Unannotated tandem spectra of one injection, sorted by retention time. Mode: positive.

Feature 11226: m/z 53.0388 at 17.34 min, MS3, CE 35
50.9567(1.000),50.9620(0.815)

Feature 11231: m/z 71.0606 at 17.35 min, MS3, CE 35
51.3627(0.351),55.0295(0.643)
56.0372(0.416),58.2789(0.331)
64.5850(0.362),71.0606(1.000)

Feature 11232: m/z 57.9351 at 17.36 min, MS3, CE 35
57.9353(1.000),57.9907(0.681)

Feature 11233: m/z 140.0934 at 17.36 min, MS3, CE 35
52.3051(1.000),55.2021(0.735)
57.2278(0.905),63.5611(0.812)
71.0609(0.847),140.0931(0.996)

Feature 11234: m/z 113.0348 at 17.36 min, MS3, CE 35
51.9449(0.842),55.5035(0.857)
55.7650(0.864),61.1739(0.812)
64.8847(0.882),65.2729(0.873)
66.3166(0.817),69.3393(1.000)
70.9057(0.740),71.1020(0.702)
72.8614(0.793),73.3237(0.903)
74.0214(0.845),77.0758(0.862)
77.6868(0.776),85.6231(0.921)
89.5837(0.773),92.3449(0.785)
94.7315(0.798),96.3533(0.779)
107.1948(0.929),107.5130(0.861)

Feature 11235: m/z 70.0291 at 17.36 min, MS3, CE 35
51.7705(0.812),52.6141(0.925)
55.7370(0.775),55.7819(0.747)
57.0804(0.749),58.2423(0.817)
58.9220(0.848),60.1672(0.758)
62.1764(0.792),63.3342(0.762)
63.9956(0.671),64.3562(0.715)
64.4163(0.670),67.9917(0.766)
70.0286(1.000)

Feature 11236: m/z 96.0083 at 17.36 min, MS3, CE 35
87.4244(1.000),93.0955(0.992)

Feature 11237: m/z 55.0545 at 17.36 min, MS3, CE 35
50.4661(0.897),50.4984(0.933)
51.9259(1.000),51.9658(0.985)
53.0390(0.962),53.2211(0.909)

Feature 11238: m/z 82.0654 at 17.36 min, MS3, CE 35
55.0547(1.000),55.6011(0.669)
61.9819(0.554),71.8862(0.594)

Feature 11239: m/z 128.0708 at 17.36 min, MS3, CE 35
57.6242(1.000),83.3313(0.971)

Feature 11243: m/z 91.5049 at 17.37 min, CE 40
59.9305(1.000),81.5788(0.243)
83.5984(0.240),86.4188(0.211)

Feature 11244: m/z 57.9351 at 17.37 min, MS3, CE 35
51.4183(1.000)

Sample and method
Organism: Homo sapiens
Acquired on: Thermo Fusion Tribrid Orbitrap
Run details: material: feces; extract: 80% methanol with 0.1% formic acid; treatment: defined diet; chromatography: Reversed phase; BEH C18 column (2.1 × 100 mm, 1.7 µm particle size; )
Data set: Global profiling for human feces
Accession: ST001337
